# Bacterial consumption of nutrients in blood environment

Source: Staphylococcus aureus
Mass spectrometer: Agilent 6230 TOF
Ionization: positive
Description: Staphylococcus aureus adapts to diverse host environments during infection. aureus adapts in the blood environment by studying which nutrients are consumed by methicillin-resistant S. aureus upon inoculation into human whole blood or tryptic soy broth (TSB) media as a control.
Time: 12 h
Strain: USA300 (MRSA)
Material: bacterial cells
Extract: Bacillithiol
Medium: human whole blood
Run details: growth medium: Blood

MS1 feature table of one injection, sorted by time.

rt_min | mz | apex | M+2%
11.29 | 142.118 | 1.7e4 | -
11.29 | 95.070 | 1.6e4 | -
11.29 | 158.162 | 1.4e4 | -
11.29 | 127.023 | 1.3e4 | -
11.29 | 310.920 | 1.1e4 | -
11.29 | 108.955 | 8.1e3 | -
11.29 | 200.003 | 8.0e3 | -
11.30 | 90.092 | 4.9e4 | -
11.30 | 189.057 | 4.7e4 | -
11.30 | 69.046 | 2.8e4 | -
11.30 | 269.113 | 2.2e4 | -
11.30 | 95.067 | 1.6e4 | -
11.30 | 146.984 | 1.5e4 | -
11.30 | 207.066 | 1.4e4 | -
11.30 | 108.951 | 9.3e3 | -
11.30 | 267.116 | 9.0e3 | -
11.30 | 155.128 | 8.9e3 | -
11.32 | 157.050 | 1.6e4 | -
11.32 | 170.131 | 1.1e4 | -
11.34 | 173.038 | 5.0e4 | -
11.34 | 87.097 | 3.7e4 | -
11.34 | 265.184 | 2.0e4 | -
11.34 | 103.135 | 1.6e4 | -
11.34 | 233.091 | 8.9e3 | -
11.34 | 96.927 | 8.6e3 | -
11.35 | 136.069 | 1.4e4 | -
11.35 | 268.152 | 1.0e4 | -
11.35 | 191.054 | 8.9e3 | -
11.35 | 310.212 | 8.4e3 | -
11.35 | 277.175 | 8.0e3 | -
11.37 | 87.093 | 4.3e4 | -
11.37 | 258.117 | 3.9e4 | -
11.39 | 364.062 | 1.7e4 | -
11.39 | 185.075 | 1.1e4 | -
11.39 | 348.089 | 1.1e4 | -
11.39 | 177.147 | 1.0e4 | -
11.39 | 297.149 | 9.0e3 | -
11.39 | 380.035 | 8.3e3 | -
11.40 | 164.996 | 3.3e4 | -
11.40 | 322.194 | 1.3e4 | -
11.40 | 213.130 | 1.0e4 | -
11.40 | 137.110 | 8.0e3 | -
11.42 | 294.217 | 3.2e4 | -
11.42 | 282.289 | 1.4e4 | -
11.42 | 219.143 | 1.3e4 | -
11.42 | 201.054 | 1.3e4 | -
11.42 | 213.134 | 1.1e4 | -
11.42 | 255.111 | 9.4e3 | -
11.42 | 365.174 | 9.2e3 | -
11.42 | 191.059 | 8.1e3 | -
11.44 | 109.079 | 1.9e4 | -
11.44 | 182.142 | 1.9e4 | -
11.44 | 86.061 | 1.1e4 | -
11.44 | 261.138 | 1.0e4 | -
11.44 | 233.087 | 8.8e3 | -
11.45 | 205.124 | 2.6e4 | -
11.45 | 136.115 | 9.7e3 | -
11.47 | 189.062 | 4.6e4 | -
11.47 | 265.176 | 1.8e4 | -
11.47 | 158.972 | 1.6e4 | -
11.47 | 311.140 | 1.5e4 | -
11.47 | 165.111 | 1.3e4 | -
11.47 | 283.113 | 1.1e4 | -
11.47 | 226.960 | 1.1e4 | -
11.47 | 339.356 | 8.4e3 | -
11.47 | 225.062 | 8.1e3 | -
11.49 | 149.022 | 4.1e4 | -
11.49 | 171.189 | 3.7e4 | -
11.49 | 293.172 | 1.1e4 | -
11.49 | 96.924 | 9.4e3 | -
11.49 | 251.117 | 8.4e3 | -
11.49 | 285.115 | 8.0e3 | -
11.50 | 173.034 | 5.1e4 | -
11.50 | 158.968 | 1.7e4 | -
11.50 | 156.582 | 1.0e4 | -
11.50 | 371.265 | 9.1e3 | -
11.52 | 375.234 | 4.5e4 | -
11.52 | 124.080 | 4.4e4 | -
11.52 | 133.135 | 2.9e4 | -
11.52 | 169.093 | 2.1e4 | -
11.52 | 125.068 | 1.7e4 | -
11.52 | 207.071 | 1.5e4 | -
11.52 | 184.082 | 1.4e4 | -
11.52 | 143.153 | 1.4e4 | -
11.52 | 92.076 | 1.2e4 | -
11.52 | 57.071 | 9.0e3 | -
11.52 | 57.028 | 9.0e3 | -
11.54 | 375.230 | 4.7e4 | -
11.54 | 179.100 | 2.9e4 | -
11.54 | 111.054 | 2.4e4 | -
11.54 | 188.205 | 1.9e4 | -
11.54 | 208.635 | 1.4e4 | -
11.54 | 327.133 | 1.2e4 | -
11.54 | 430.252 | 9.9e3 | -
11.54 | 86.096 | 9.7e3 | -
11.55 | 133.131 | 3.3e4 | -
11.55 | 435.203 | 1.1e4 | -
11.55 | 174.091 | 1.0e4 | -
11.57 | 327.138 | 1.2e4 | -
11.57 | 166.106 | 1.2e4 | -
11.57 | 287.103 | 9.6e3 | -
11.59 | 266.163 | 1.8e4 | -
11.60 | 265.177 | 1.7e4 | -
11.60 | 158.156 | 1.5e4 | -
11.60 | 215.130 | 1.4e4 | -
11.60 | 131.576 | 1.3e4 | -
11.60 | 293.166 | 1.1e4 | -
11.60 | 351.996 | 8.9e3 | -
11.62 | 311.144 | 1.4e4 | -
11.62 | 284.008 | 1.1e4 | -
11.62 | 505.192 | 9.5e3 | -
11.62 | 357.226 | 7.9e3 | -
11.64 | 295.149 | 1.2e4 | -
11.64 | 287.099 | 1.0e4 | -
11.65 | 170.132 | 1.5e4 | -
11.65 | 391.086 | 1.3e4 | -
11.65 | 166.102 | 1.2e4 | -
11.65 | 199.997 | 9.5e3 | -
11.65 | 268.035 | 9.4e3 | -
11.65 | 255.109 | 9.4e3 | -
11.67 | 61.044 | 2.7e4 | -
11.67 | 155.128 | 1.9e4 | -
11.69 | 179.095 | 3.1e4 | -
11.69 | 405.115 | 2.3e4 | -
11.69 | 319.170 | 2.0e4 | -
11.69 | 447.149 | 1.3e4 | -
11.69 | 722.302 | 1.1e4 | -
11.69 | 293.170 | 1.1e4 | -
11.69 | 251.117 | 8.2e3 | -
11.70 | 178.126 | 5.1e4 | -
11.70 | 160.089 | 3.5e4 | -
11.70 | 393.079 | 1.4e4 | -
11.70 | 231.994 | 1.2e4 | -
11.70 | 341.154 | 8.0e3 | -
11.72 | 216.019 | 5.1e4 | -
11.72 | 200.045 | 5.1e4 | -
11.72 | 219.091 | 1.7e4 | -
11.72 | 377.100 | 1.6e4 | -
11.72 | 241.077 | 1.2e4 | -
11.72 | 273.170 | 1.0e4 | -
11.72 | 222.124 | 8.1e3 | -
11.73 | 87.057 | 2.9e4 | -
11.73 | 370.094 | 1.1e4 | -
11.75 | 369.228 | 1.7e4 | -
11.77 | 355.287 | 1.1e4 | -
11.77 | 209.014 | 1.0e4 | -
11.77 | 245.053 | 9.6e3 | -
11.80 | 292.203 | 1.4e4 | -
11.82 | 179.098 | 3.3e4 | -
11.82 | 415.059 | 1.3e4 | -
11.82 | 131.059 | 1.2e4 | -
11.82 | 458.387 | 1.0e4 | -
11.82 | 166.105 | 1.0e4 | -
11.82 | 353.136 | 9.4e3 | -
11.82 | 399.247 | 9.3e3 | -
11.82 | 351.186 | 8.5e3 | -
11.82 | 241.090 | 8.4e3 | -
11.82 | 381.203 | 8.3e3 | -
11.83 | 177.065 | 3.4e4 | -
11.83 | 193.039 | 3.3e4 | -
11.83 | 473.345 | 1.7e4 | -
11.83 | 331.144 | 1.7e4 | -
11.83 | 165.106 | 1.2e4 | -
11.83 | 233.165 | 1.1e4 | -
11.83 | 218.096 | 8.5e3 | -
11.85 | 135.105 | 3.1e4 | -
11.85 | 499.238 | 2.5e4 | -
11.85 | 71.067 | 1.5e4 | -
11.85 | 361.132 | 1.5e4 | -
11.85 | 485.246 | 1.5e4 | -
11.85 | 435.207 | 1.1e4 | -
11.85 | 223.156 | 8.9e3 | -
11.87 | 345.156 | 3.2e4 | -
11.87 | 323.175 | 2.1e4 | -
11.87 | 301.189 | 1.4e4 | -
11.87 | 261.132 | 9.4e3 | -
11.87 | 208.617 | 8.4e3 | -
11.88 | 513.246 | 3.6e4 | -
11.88 | 520.257 | 2.1e4 | -
11.88 | 681.326 | 1.7e4 | -
11.88 | 612.282 | 1.4e4 | -
11.88 | 509.256 | 1.1e4 | -
11.88 | 502.259 | 8.5e3 | -
11.88 | 487.229 | 7.9e3 | -
11.90 | 517.252 | 1.2e4 | -
11.90 | 223.031 | 1.2e4 | -
11.90 | 378.200 | 9.9e3 | -
11.90 | 271.115 | 9.6e3 | -
11.90 | 881.376 | 9.0e3 | -
11.92 | 427.160 | 1.6e4 | -
11.92 | 721.869 | 1.4e4 | -
11.92 | 222.122 | 8.0e3 | -
11.93 | 205.158 | 1.5e4 | -
11.93 | 371.259 | 8.2e3 | -
11.95 | 800.416 | 1.7e4 | -
11.95 | 399.250 | 1.0e4 | -
11.95 | 823.314 | 9.5e3 | -
11.95 | 964.471 | 9.2e3 | -
11.95 | 430.255 | 8.9e3 | -
11.97 | 611.296 | 3.0e4 | -
11.97 | 863.425 | 3.0e4 | -
11.97 | 703.329 | 2.4e4 | -
11.97 | 879.401 | 2.3e4 | -
11.97 | 232.109 | 2.0e4 | -
11.97 | 627.274 | 2.0e4 | -
11.97 | 787.371 | 1.5e4 | -
11.97 | 1047.483 | 1.4e4 | -
11.97 | 595.245 | 1.4e4 | -
11.97 | 832.205 | 1.2e4 | -
11.97 | 443.139 | 1.2e4 | -
11.97 | 556.282 | 1.2e4 | -
11.97 | 462.211 | 1.1e4 | -
11.97 | 695.842 | 1.1e4 | -
11.97 | 700.320 | 1.0e4 | -
11.97 | 417.128 | 9.9e3 | -
11.97 | 231.606 | 9.9e3 | -
11.97 | 1041.445 | 9.1e3 | -
11.97 | 822.392 | 8.8e3 | -
11.97 | 613.188 | 8.8e3 | -
11.97 | 871.409 | 8.8e3 | -
11.97 | 711.816 | 8.1e3 | -
11.97 | 433.109 | 8.0e3 | -
11.97 | 605.412 | 7.9e3 | -
11.98 | 543.231 | 5.1e4 | 16
11.98 | 337.188 | 4.7e4 | -
11.98 | 375.145 | 4.4e4 | -
11.98 | 516.261 | 4.0e4 | -
11.98 | 619.288 | 3.4e4 | -
11.98 | 711.316 | 3.2e4 | -
11.98 | 535.246 | 3.1e4 | -
11.98 | 524.254 | 2.7e4 | -
11.98 | 505.276 | 2.4e4 | -
11.98 | 608.308 | 2.4e4 | -
11.98 | 513.259 | 2.4e4 | -
11.98 | 186.072 | 2.1e4 | -
11.98 | 555.293 | 1.9e4 | -
11.98 | 477.278 | 1.7e4 | -
11.98 | 56.051 | 1.7e4 | -
11.98 | 527.759 | 1.6e4 | -
11.98 | 1031.509 | 1.6e4 | -
11.98 | 353.143 | 1.4e4 | -
11.98 | 810.230 | 1.3e4 | -
11.98 | 532.241 | 1.3e4 | -
11.98 | 763.327 | 1.2e4 | -
11.98 | 689.321 | 1.2e4 | -
11.98 | 249.124 | 1.1e4 | -
11.98 | 795.354 | 1.1e4 | -
11.98 | 521.252 | 1.0e4 | -
11.98 | 487.223 | 9.9e3 | -
11.98 | 559.210 | 9.8e3 | -
11.98 | 495.247 | 9.2e3 | -
11.98 | 732.312 | 9.1e3 | -
11.98 | 705.296 | 9.0e3 | -
11.98 | 667.343 | 8.6e3 | -
11.98 | 377.175 | 8.5e3 | -
11.98 | 818.362 | 8.4e3 | -
11.98 | 536.257 | 8.4e3 | -
11.98 | 500.244 | 8.3e3 | -
11.98 | 824.333 | 7.9e3 | -
12.00 | 187.073 | 1.8e4 | -
12.00 | 409.194 | 1.5e4 | -
12.00 | 244.114 | 1.1e4 | -
12.00 | 261.138 | 1.0e4 | -
12.02 | 55.054 | 1.1e4 | -
12.03 | 192.078 | 4.6e4 | -
12.03 | 210.121 | 1.4e4 | -
12.03 | 198.127 | 1.1e4 | -
12.03 | 708.084 | 8.5e3 | -
12.05 | 208.054 | 3.1e4 | -
12.05 | 211.118 | 1.3e4 | -
12.05 | 193.096 | 9.7e3 | -
12.07 | 143.121 | 4.6e4 | -
12.07 | 61.054 | 3.2e4 | -
12.07 | 332.568 | 2.7e4 | -
12.07 | 566.317 | 2.2e4 | -
12.07 | 686.101 | 1.8e4 | -
12.07 | 201.180 | 1.1e4 | -
12.07 | 424.291 | 1.1e4 | -
12.07 | 333.074 | 8.8e3 | -
12.07 | 429.318 | 8.0e3 | -
12.08 | 269.108 | 3.0e4 | -
12.08 | 278.217 | 2.4e4 | -
12.08 | 399.312 | 2.0e4 | -
12.08 | 550.797 | 2.0e4 | -
12.08 | 162.146 | 1.8e4 | -
12.08 | 557.322 | 1.6e4 | -
12.08 | 350.332 | 1.5e4 | -
12.08 | 443.340 | 1.5e4 | -
12.08 | 322.193 | 1.3e4 | -
12.08 | 196.110 | 1.3e4 | -
12.08 | 295.213 | 1.2e4 | -
12.08 | 406.334 | 1.2e4 | -
12.08 | 430.248 | 1.1e4 | -
12.08 | 453.217 | 1.0e4 | -
12.08 | 408.318 | 9.2e3 | -
12.08 | 394.249 | 8.8e3 | -
12.08 | 497.260 | 7.9e3 | -
12.08 | 580.321 | 7.8e3 | -
12.10 | 598.805 | 4.7e4 | -
12.10 | 599.426 | 2.4e4 | -
12.10 | 422.308 | 2.0e4 | -
12.10 | 384.160 | 1.5e4 | -
12.10 | 827.383 | 1.4e4 | -
12.10 | 838.359 | 9.3e3 | -
12.12 | 181.106 | 3.1e4 | -
12.12 | 78.092 | 2.9e4 | -
12.12 | 189.058 | 2.7e4 | -
12.12 | 181.066 | 2.7e4 | -
12.12 | 415.049 | 1.8e4 | -
12.12 | 267.124 | 1.1e4 | -
12.12 | 297.150 | 8.4e3 | -
12.12 | 349.183 | 7.9e3 | -
12.13 | 124.075 | 4.9e4 | -
12.13 | 189.063 | 2.9e4 | -
12.13 | 108.081 | 2.7e4 | -
12.13 | 447.147 | 1.9e4 | -
12.13 | 319.168 | 1.8e4 | -
12.13 | 295.154 | 1.8e4 | -
12.13 | 103.129 | 1.7e4 | -
12.13 | 311.142 | 1.5e4 | -
12.13 | 471.111 | 1.3e4 | -
12.13 | 250.183 | 1.3e4 | -
12.13 | 380.563 | 1.3e4 | -
12.13 | 287.096 | 9.2e3 | -
12.13 | 372.573 | 8.4e3 | -
12.13 | 281.146 | 7.9e3 | -
12.15 | 109.524 | 4.2e4 | -
12.15 | 82.998 | 4.0e4 | -
12.15 | 89.011 | 2.2e4 | -
12.15 | 118.032 | 2.0e4 | -
12.15 | 97.519 | 1.2e4 | -
12.15 | 223.156 | 1.1e4 | -
12.15 | 221.119 | 1.0e4 | -
12.17 | 182.991 | 4.1e4 | -
12.17 | 118.531 | 3.9e4 | -
12.17 | 224.018 | 3.0e4 | -
12.17 | 200.008 | 2.7e4 | -
12.17 | 112.558 | 2.4e4 | -
12.17 | 141.962 | 2.4e4 | -
12.17 | 85.035 | 2.2e4 | -
12.17 | 132.574 | 1.7e4 | -
12.17 | 68.998 | 1.7e4 | -
12.17 | 240.034 | 1.2e4 | -
12.17 | 166.098 | 1.2e4 | -
12.17 | 181.994 | 1.1e4 | -
12.17 | 300.220 | 1.1e4 | -
12.17 | 199.012 | 1.1e4 | -
12.17 | 239.118 | 8.4e3 | -
12.17 | 564.578 | 8.2e3 | -
12.18 | 95.047 | 4.0e4 | -
12.18 | 241.037 | 3.9e4 | -
12.18 | 169.068 | 3.8e4 | -
12.18 | 61.527 | 3.7e4 | -
12.18 | 151.037 | 3.6e4 | -
12.18 | 76.030 | 3.6e4 | -
12.18 | 75.015 | 3.5e4 | -
12.18 | 84.537 | 3.1e4 | -
12.18 | 114.560 | 2.7e4 | -
12.18 | 70.533 | 2.7e4 | -
12.18 | 132.073 | 2.6e4 | -
12.18 | 74.529 | 2.6e4 | -
12.18 | 233.114 | 2.5e4 | -
12.18 | 192.064 | 2.4e4 | -
12.18 | 76.530 | 2.4e4 | -
12.18 | 123.569 | 1.9e4 | -
12.18 | 216.095 | 1.7e4 | -
12.18 | 67.524 | 1.5e4 | -
12.18 | 255.102 | 1.1e4 | -
12.18 | 199.082 | 1.0e4 | -
12.18 | 273.165 | 8.6e3 | -
12.20 | 112.020 | 4.1e4 | -
12.20 | 226.018 | 3.8e4 | -
12.20 | 128.027 | 2.9e4 | -
12.20 | 74.034 | 2.8e4 | -
12.20 | 144.992 | 2.4e4 | -
12.20 | 282.038 | 2.1e4 | -
12.20 | 412.193 | 1.9e4 | -
12.20 | 301.059 | 1.8e4 | -
12.20 | 104.056 | 1.7e4 | -
12.20 | 62.024 | 1.6e4 | -
12.20 | 228.013 | 1.6e4 | -
12.20 | 186.988 | 1.5e4 | -
12.20 | 68.022 | 1.2e4 | -
12.20 | 126.568 | 1.0e4 | -
12.20 | 62.524 | 9.5e3 | -
12.22 | 91.510 | 3.7e4 | -
12.22 | 143.962 | 1.0e4 | -
12.22 | 219.116 | 9.9e3 | -
12.23 | 353.129 | 1.8e4 | -
12.23 | 135.516 | 1.3e4 | -
12.23 | 142.070 | 1.0e4 | -
12.25 | 129.025 | 2.7e4 | -
12.25 | 171.584 | 2.7e4 | -
12.25 | 415.296 | 8.1e3 | -
12.27 | 149.074 | 3.4e4 | -
12.27 | 144.996 | 2.3e4 | -
12.27 | 168.584 | 1.9e4 | -
12.27 | 224.015 | 1.5e4 | -
12.27 | 113.035 | 1.2e4 | -
12.27 | 163.582 | 1.1e4 | -
